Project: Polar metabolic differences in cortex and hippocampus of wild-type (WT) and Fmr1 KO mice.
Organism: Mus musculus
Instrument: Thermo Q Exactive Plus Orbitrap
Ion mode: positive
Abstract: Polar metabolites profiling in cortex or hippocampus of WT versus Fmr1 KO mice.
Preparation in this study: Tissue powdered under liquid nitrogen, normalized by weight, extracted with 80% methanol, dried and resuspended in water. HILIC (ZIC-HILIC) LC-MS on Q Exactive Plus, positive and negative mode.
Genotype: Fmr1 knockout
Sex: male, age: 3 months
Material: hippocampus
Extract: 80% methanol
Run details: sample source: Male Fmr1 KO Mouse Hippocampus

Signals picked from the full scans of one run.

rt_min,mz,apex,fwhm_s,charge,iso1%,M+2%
5.63,168.077,5.9e5,13,-,-,-
5.63,430.156,2.7e5,13,-,-,-
5.63,133.134,2.0e5,14,-,-,-
5.65,321.202,9.5e5,17,-,-,-
5.65,124.087,8.5e5,18,-,-,-
5.65,204.104,8.3e5,8,-,-,-
5.65,204.145,8.1e5,6,-,-,-
5.65,118.095,3.5e5,14,-,-,-
5.65,193.155,2.9e5,11,-,-,-
5.65,357.187,1.6e5,28,-,-,-
5.67,116.071,6.6e5,27,-,-,-
5.67,186.087,2.6e5,23,-,-,-
5.70,137.035,4.4e5,16,-,-,-
5.70,118.078,3.6e5,20,-,-,-
5.70,137.057,3.2e5,23,-,-,-
5.70,298.097,1.6e5,13,-,-,-
5.70,129.055,1.5e5,69,-,-,-
5.72,106.087,4.1e5,16,-,-,-
5.72,233.113,3.6e5,17,-,-,-
5.72,507.186,3.2e5,17,-,-,-
5.72,529.168,2.6e5,21,-,-,-
5.72,228.232,2.0e5,25,-,-,-
5.74,118.092,8.4e5,17,-,-,-
5.74,118.128,2.4e5,21,-,-,-
5.74,152.057,2.3e5,23,-,-,-
5.74,182.165,2.0e5,138,-,-,-
5.74,261.088,1.7e5,18,-,-,-
5.74,164.038,1.7e5,16,-,-,-
5.74,382.146,1.1e5,11,-,-,-
5.77,119.084,8.2e5,21,-,-,-
5.77,84.081,5.5e5,20,-,-,-
5.77,118.072,5.0e5,14,-,-,-
5.77,292.073,4.2e5,28,-,-,-
5.77,110.072,2.5e5,23,-,-,-
5.77,202.071,2.5e5,17,-,-,-
5.77,481.240,2.3e5,21,-,-,-
5.77,156.077,2.0e5,20,-,-,-
5.77,102.128,1.6e5,79,-,-,-
5.79,128.071,1.8e5,71,-,-,-
5.79,134.118,1.7e5,33,-,-,-
5.79,80.050,1.7e5,13,-,-,-
5.79,232.129,1.6e5,26,-,-,-
5.82,110.035,1.1e6,17,-,-,-
5.82,146.060,8.8e5,6,-,-,-
5.82,539.174,3.4e5,23,-,-,-
5.82,270.085,3.3e5,17,-,-,-
5.82,275.160,2.9e5,23,-,-,-
5.82,152.062,2.7e5,14,-,-,-
5.82,174.112,2.5e5,11,-,-,-
5.82,348.169,1.6e5,14,-,-,-
5.82,105.001,1.3e5,10,-,-,-
5.84,164.092,5.4e5,28,-,-,-
5.84,575.124,4.6e5,27,-,-,-
5.84,137.054,4.5e5,23,-,-,-
5.84,137.064,4.0e5,13,-,-,-
5.84,151.058,3.7e5,16,-,-,-
5.84,137.099,2.9e5,10,-,-,-
5.84,174.076,1.9e5,28,-,-,-
5.84,545.154,1.6e5,9,-,-,-
5.84,120.019,1.6e5,21,-,-,-
5.84,388.341,1.4e5,11,-,-,-
5.84,120.066,1.3e5,16,-,-,-
5.84,790.557,1.0e5,11,-,-,-
5.86,175.071,9.1e5,18,-,-,-
5.86,119.035,8.4e5,11,-,-,-
5.86,87.027,5.1e5,18,-,-,-
5.86,150.063,3.1e5,10,-,-,-
5.86,118.097,2.3e5,13,-,-,-
5.86,359.103,2.3e5,26,-,-,-
5.86,658.237,1.8e5,51,-,-,-
5.86,443.151,1.7e5,18,-,-,-
5.86,269.107,1.6e5,17,-,-,-
5.86,395.153,1.6e5,17,-,-,-
5.86,170.081,1.3e5,43,-,-,-
5.89,137.030,5.0e5,9,-,-,-
5.89,327.166,2.2e5,56,-,-,-
5.89,479.149,2.0e5,27,-,-,-
5.89,140.126,1.5e5,37,-,-,-
5.89,134.031,1.4e5,21,-,-,-
5.89,241.148,1.3e5,11,-,-,-
5.91,314.145,6.7e5,23,-,-,-
5.91,81.045,2.5e5,24,-,-,-
5.91,112.112,1.5e5,31,-,-,-
5.91,137.019,1.1e5,13,-,-,-
5.93,843.460,2.5e5,43,-,-,-
5.93,151.056,1.7e5,26,-,-,-
5.93,143.073,1.5e5,23,-,-,-
5.93,105.037,1.4e5,16,-,-,-
5.93,919.490,1.3e5,27,-,-,-
5.93,140.068,1.3e5,16,-,-,-
5.93,213.094,1.2e5,19,-,-,-
5.93,159.100,1.2e5,16,-,-,-
5.96,118.065,1.1e6,20,1,17,-
5.96,258.108,9.2e5,19,1,14,-
5.96,135.028,6.9e5,18,-,-,-
5.96,132.081,6.7e5,19,-,-,-
5.96,393.168,2.5e5,28,-,-,-
5.96,160.076,1.8e5,17,-,-,-
5.96,98.097,1.6e5,187,-,-,-
5.96,137.066,1.2e5,11,-,-,-
5.96,117.057,1.1e5,10,-,-,-
5.98,155.154,1.1e6,16,1,13,-
5.98,157.079,1.0e6,17,-,-,-
5.98,159.092,8.8e5,19,-,-,-
5.98,215.154,7.4e5,7,-,-,-
5.98,514.178,2.0e5,20,-,-,-
5.98,206.094,1.1e5,24,-,-,-
5.98,130.069,8.6e4,7,-,-,-
6.01,185.111,5.4e5,7,-,-,-
6.01,147.076,5.1e5,24,-,-,-
6.01,170.060,4.2e5,19,-,-,-
6.01,166.107,2.8e5,23,-,-,-
6.01,279.093,1.8e5,26,-,-,-
6.01,189.078,1.7e5,20,-,-,-
6.01,385.255,1.5e5,11,-,-,-
6.01,142.065,1.4e5,13,-,-,-
6.01,227.043,1.4e5,19,-,-,-
6.01,129.139,1.1e5,24,-,-,-
6.01,183.185,1.1e5,10,-,-,-
6.01,213.123,1.0e5,10,-,-,-
6.03,144.081,7.9e5,20,1,17,-
6.03,393.177,2.9e5,13,-,-,-
6.03,178.086,2.8e5,20,-,-,-
6.03,830.099,2.2e5,4,-,-,-
6.03,188.079,2.2e5,11,-,-,-
6.03,940.781,1.7e5,9,-,-,-
6.03,205.087,1.7e5,16,-,-,-
6.03,89.079,1.7e5,131,-,-,-
6.03,143.118,1.4e5,10,-,-,-
6.03,175.108,1.2e5,23,-,-,-
6.03,116.107,1.2e5,43,-,-,-
6.03,117.102,1.1e5,20,-,-,-
6.05,98.985,9.5e5,127,-,-,-
6.05,234.145,5.7e5,19,-,-,-
6.05,188.062,2.5e5,7,-,-,-
6.05,127.016,2.4e5,77,-,-,-
6.05,246.079,2.4e5,27,-,-,-
6.05,843.794,2.1e5,61,-,-,-
6.05,365.128,1.8e5,26,-,-,-
6.05,101.071,1.6e5,23,-,-,-
6.05,294.181,1.3e5,19,-,-,-
6.05,115.055,1.1e5,21,-,-,-
6.08,211.069,1.1e6,16,1,12,-
6.08,367.143,8.1e5,24,1,18,-
6.08,83.061,3.9e5,23,-,-,-
6.08,284.160,3.3e5,33,-,-,-
6.08,221.095,2.5e5,20,-,-,-
6.08,179.048,2.0e5,30,-,-,-
6.08,246.108,1.7e5,30,-,-,-
6.08,227.079,1.7e5,14,-,-,-
6.08,200.184,1.5e5,57,-,-,-
6.08,627.533,1.2e5,44,-,-,-
6.08,112.095,9.8e4,11,-,-,-
6.08,228.069,9.4e4,13,-,-,-
6.10,143.081,3.4e5,24,-,-,-
6.10,322.187,2.1e5,24,-,-,-
6.10,534.155,1.9e5,13,-,-,-
6.10,190.084,1.4e5,19,-,-,-
6.12,184.060,8.0e5,20,-,-,-
6.12,112.046,3.0e5,7,-,-,-
6.12,94.065,2.9e5,21,-,-,-
6.12,112.046,2.7e5,17,-,-,-
6.12,156.065,2.5e5,23,-,-,-
6.12,161.092,1.7e5,23,-,-,-
6.12,222.112,1.4e5,19,-,-,-
6.12,167.090,1.3e5,16,-,-,-
6.12,246.158,1.2e5,16,-,-,-
6.12,432.172,1.1e5,10,-,-,-
6.12,133.101,9.1e4,27,-,-,-
6.15,113.048,5.5e5,10,-,-,-
6.15,159.076,1.4e5,31,-,-,-
6.15,315.166,1.2e5,40,-,-,-
6.15,172.080,1.1e5,11,-,-,-
6.17,131.118,9.4e4,23,-,-,-
6.17,321.111,8.6e4,14,-,-,-
6.20,115.123,4.8e5,83,-,-,-
6.20,199.063,4.5e5,19,-,-,-
6.20,239.139,4.1e5,57,-,-,-
6.20,119.016,3.9e5,16,-,-,-
6.20,205.082,3.1e5,21,-,-,-
6.20,186.168,3.0e5,30,-,-,-
6.20,416.373,2.5e5,39,-,-,-
6.20,192.050,2.5e5,59,-,-,-
6.20,100.051,1.7e5,16,-,-,-
6.20,237.164,1.7e5,37,-,-,-
6.20,110.060,1.1e5,39,-,-,-
6.20,158.081,1.1e5,14,-,-,-
6.20,509.160,1.1e5,10,-,-,-
6.20,112.063,9.8e4,21,-,-,-
6.20,270.074,7.6e4,11,-,-,-
6.20,279.101,7.2e4,11,-,-,-
6.22,166.086,9.8e5,24,-,-,-
6.22,266.074,9.6e5,27,1,12,-
6.22,114.092,7.8e5,69,-,-,-
6.22,176.038,3.0e5,20,-,-,-
6.22,940.982,2.0e5,7,-,-,-
6.22,172.116,1.6e5,67,-,-,-
6.22,123.117,1.1e5,26,-,-,-
6.22,169.097,8.8e4,9,-,-,-
6.24,148.060,7.3e5,20,-,-,-
6.24,119.086,5.4e5,53,-,-,-
6.24,94.040,3.5e5,21,-,-,-
6.24,283.116,2.0e5,19,-,-,-
6.24,261.180,2.0e5,27,-,-,-
6.24,358.197,7.7e4,9,-,-,-
6.27,113.048,7.8e5,16,-,-,-
6.27,95.024,6.9e5,20,-,-,-
6.27,106.050,6.4e5,17,-,-,-
6.27,348.069,2.3e5,39,-,-,-
6.27,245.090,2.3e5,17,-,-,-
6.27,120.066,2.2e5,29,-,-,-
6.27,158.027,1.8e5,37,-,-,-
6.27,236.149,1.6e5,23,-,-,-
6.27,341.181,1.6e5,41,-,-,-
6.27,187.071,1.1e5,21,-,-,-
6.27,591.151,1.0e5,7,-,-,-
6.29,155.047,5.5e5,293,-,-,-
6.29,173.128,2.7e5,27,-,-,-
6.29,176.092,2.6e5,32,-,-,-
6.29,121.040,2.6e5,19,-,-,-
6.29,87.092,2.5e5,76,-,-,-
6.29,282.048,2.4e5,26,-,-,-
6.29,188.038,1.0e5,9,-,-,-
6.32,205.118,7.8e5,17,-,-,-
6.32,193.118,4.8e5,20,-,-,-
6.32,455.180,3.5e5,27,-,-,-
6.32,276.195,2.4e5,93,-,-,-
6.32,220.118,1.3e5,37,-,-,-
6.32,941.181,1.3e5,11,-,-,-
6.32,171.138,1.0e5,47,-,-,-
6.32,275.123,1.0e5,14,-,-,-
6.34,218.113,2.2e5,30,-,-,-
6.34,170.970,1.7e5,20,-,-,-
6.34,144.138,1.4e5,40,-,-,-
6.34,212.105,8.2e4,13,-,-,-
6.36,225.116,4.8e5,26,-,-,-
6.36,112.054,4.3e5,17,-,-,-
6.36,352.123,2.9e5,19,-,-,-
6.36,430.122,2.8e5,13,-,-,-
6.36,112.056,2.3e5,20,-,-,-
6.36,267.155,2.0e5,26,-,-,-
6.36,334.113,1.8e5,24,-,-,-
6.36,941.282,1.6e5,23,-,-,-
6.36,844.128,1.6e5,21,-,-,-
6.36,284.196,1.3e5,27,-,-,-
6.36,168.069,9.5e4,39,-,-,-
6.36,158.058,9.4e4,7,-,-,-
6.36,83.050,9.2e4,11,-,-,-
6.39,209.018,6.2e5,19,-,-,-
6.39,144.982,5.0e5,10,-,-,-
6.39,160.060,4.4e5,20,-,-,-
6.39,194.085,3.4e5,49,-,-,-
6.39,232.094,3.3e5,16,-,-,-
6.39,778.031,3.1e5,22,-,-,-
6.39,316.102,2.4e5,26,-,-,-
6.39,265.014,1.6e5,16,-,-,-
6.39,248.095,1.1e5,11,-,-,-
6.39,837.544,7.8e4,14,-,-,-
6.41,119.086,5.4e5,9,-,-,-
6.41,261.144,3.7e5,27,-,-,-
6.41,198.124,1.7e5,19,-,-,-
6.43,304.115,2.9e5,13,-,-,-
6.43,777.969,2.2e5,19,-,-,-
6.43,207.106,1.8e5,20,-,-,-
6.43,214.099,1.1e5,54,-,-,-
6.46,74.024,1.0e6,16,-,-,-
6.46,187.108,8.2e5,27,-,-,-
6.46,194.048,5.3e5,42,-,-,-
6.46,191.103,2.6e5,26,-,-,-
6.46,182.048,2.5e5,19,-,-,-
6.46,114.111,2.5e5,44,-,-,-
6.46,829.767,2.1e5,14,-,-,-
6.46,245.077,1.9e5,17,-,-,-
6.46,295.129,1.6e5,20,-,-,-
6.46,209.055,1.5e5,19,-,-,-
6.48,222.097,8.3e5,37,-,-,-
6.48,168.065,5.6e5,27,-,-,-
6.48,196.097,4.7e5,20,-,-,-
6.48,188.092,3.7e5,23,-,-,-
6.48,217.068,1.9e5,16,-,-,-
6.48,216.123,1.5e5,19,-,-,-
6.48,212.114,1.0e5,7,-,-,-
6.51,889.248,5.5e5,7,-,-,-
6.51,830.300,4.0e5,10,-,-,-
6.51,96.045,3.2e5,34,-,-,-
6.51,889.534,2.8e5,16,-,-,-
6.51,85.085,2.3e5,19,-,-,-
6.51,130.081,1.5e5,17,-,-,-
6.51,146.027,1.5e5,29,-,-,-
6.51,178.107,1.2e5,20,-,-,-
6.51,212.084,1.1e5,17,-,-,-
6.51,229.118,1.1e5,20,-,-,-
6.51,150.112,1.0e5,7,-,-,-
6.51,289.206,8.8e4,13,-,-,-
6.53,129.102,1.0e6,26,-,-,-
6.53,260.197,6.7e5,17,-,-,-
6.53,889.463,1.9e5,22,-,-,-
6.53,732.322,1.6e5,14,-,-,-
6.53,302.207,1.2e5,17,-,-,-
6.53,174.076,1.2e5,29,-,-,-
6.53,311.179,1.1e5,37,-,-,-
6.53,156.077,1.1e5,17,-,-,-
6.53,766.517,1.0e5,10,-,-,-
6.53,280.150,9.3e4,12,-,-,-
6.55,217.155,1.0e6,22,1,12,-
6.55,176.128,8.4e5,26,-,-,-
6.55,778.218,5.6e5,9,-,-,-
6.55,778.156,5.3e5,10,-,-,-
6.55,778.343,4.6e5,13,-,-,-
6.55,778.094,4.5e5,13,-,-,-
6.55,957.574,4.1e5,16,-,-,-
6.55,732.441,2.9e5,30,-,-,-
6.55,118.082,2.7e5,17,-,-,-
6.55,889.106,2.7e5,19,-,-,-
6.55,203.103,2.0e5,20,-,-,-
6.55,281.113,1.4e5,10,-,-,-
6.58,288.203,6.6e5,17,-,-,-
6.58,830.032,6.2e5,20,-,-,-
6.58,829.899,5.2e5,14,3,77,-
6.58,778.281,4.9e5,16,-,-,-
6.58,160.108,4.1e5,16,-,-,-
6.58,246.095,3.2e5,27,-,-,-
6.58,267.059,2.8e5,14,-,-,-
6.58,778.468,2.3e5,29,-,-,-
6.58,957.651,1.9e5,19,-,-,-
6.58,260.053,1.8e5,19,-,-,-
6.58,133.061,1.7e5,23,-,-,-
6.58,778.594,1.4e5,14,-,-,-
6.58,691.861,1.4e5,10,-,-,-
6.58,155.081,1.2e5,24,-,-,-
6.58,352.171,8.8e4,7,-,-,-
6.60,786.164,9.8e5,30,1,29,-
6.60,889.321,4.7e5,14,-,-,-
6.60,829.833,4.4e5,16,3,160,-
6.60,830.098,4.0e5,23,-,-,-
6.60,270.145,3.9e5,34,-,-,-
6.60,830.365,3.7e5,9,-,-,-
6.60,778.407,3.6e5,14,-,-,-
6.60,889.034,2.4e5,13,-,-,-
6.60,331.161,1.1e5,14,-,-,-
6.60,304.150,1.1e5,9,-,-,-
6.63,457.111,4.9e5,30,1,18,-
6.63,889.392,4.9e5,20,-,-,-
6.63,889.177,4.8e5,13,-,-,-
6.63,778.531,3.6e5,10,-,-,-
6.63,240.109,3.6e5,26,-,-,-
6.63,732.618,2.9e5,17,-,-,-
6.63,257.074,2.5e5,13,-,-,-
6.63,197.053,2.5e5,17,-,-,-
6.63,420.197,1.1e5,24,-,-,-
6.63,103.051,1.1e5,14,-,-,-
6.63,527.184,1.1e5,10,-,-,-
6.63,616.175,8.1e4,16,-,-,-
6.65,158.045,9.6e5,22,-,-,-
6.65,88.040,1.9e5,22,-,-,-
6.65,808.144,1.7e5,14,-,-,-
6.65,223.075,1.5e5,16,-,-,-
6.65,257.124,1.3e5,22,-,-,-
6.65,72.083,1.2e5,12,-,-,-
6.65,238.074,1.2e5,16,-,-,-
6.65,170.085,9.8e4,14,-,-,-
6.65,212.105,8.0e4,13,-,-,-
6.67,127.050,7.9e5,17,-,-,-
6.67,310.176,6.8e5,37,-,-,-
6.67,829.966,5.3e5,20,-,-,-
6.67,217.118,3.0e5,29,-,-,-
6.67,81.045,2.7e5,27,-,-,-
6.67,153.041,2.5e5,14,-,-,-
6.67,227.114,1.7e5,27,-,-,-
6.70,185.111,8.3e5,6,-,-,-
6.70,194.117,7.3e5,46,-,-,-
6.70,215.154,6.2e5,10,-,-,-
6.70,90.092,5.0e5,23,-,-,-
6.70,250.051,3.3e5,10,-,-,-
6.70,97.076,3.2e5,30,-,-,-
6.70,163.133,2.4e5,55,-,-,-
6.70,337.160,1.8e5,19,-,-,-
6.70,291.070,1.8e5,20,-,-,-
6.70,155.010,1.3e5,13,-,-,-
6.70,381.187,1.1e5,14,-,-,-
6.70,439.101,1.1e5,32,-,-,-
6.72,167.076,2.6e5,20,-,-,-
6.72,192.123,1.8e5,20,-,-,-
6.72,156.102,1.2e5,10,-,-,-
6.75,116.066,9.5e5,19,-,-,-
6.75,116.066,5.0e5,14,-,-,-
6.75,941.082,2.3e5,26,-,-,-
6.75,371.239,1.3e5,16,-,-,-
6.75,301.150,1.1e5,7,-,-,-
6.75,241.167,9.9e4,7,-,-,-
6.77,215.139,7.5e5,30,1,16,-
6.77,189.073,2.7e5,19,-,-,-
6.77,113.060,1.5e5,37,-,-,-
6.77,131.118,1.0e5,16,-,-,-
6.77,141.066,9.9e4,10,-,-,-
6.79,135.030,3.5e5,19,-,-,-
6.79,343.233,1.2e5,16,-,-,-
6.82,940.778,3.3e5,14,-,-,-
6.82,110.072,1.0e5,30,-,-,-
6.84,567.190,1.4e5,10,-,-,-
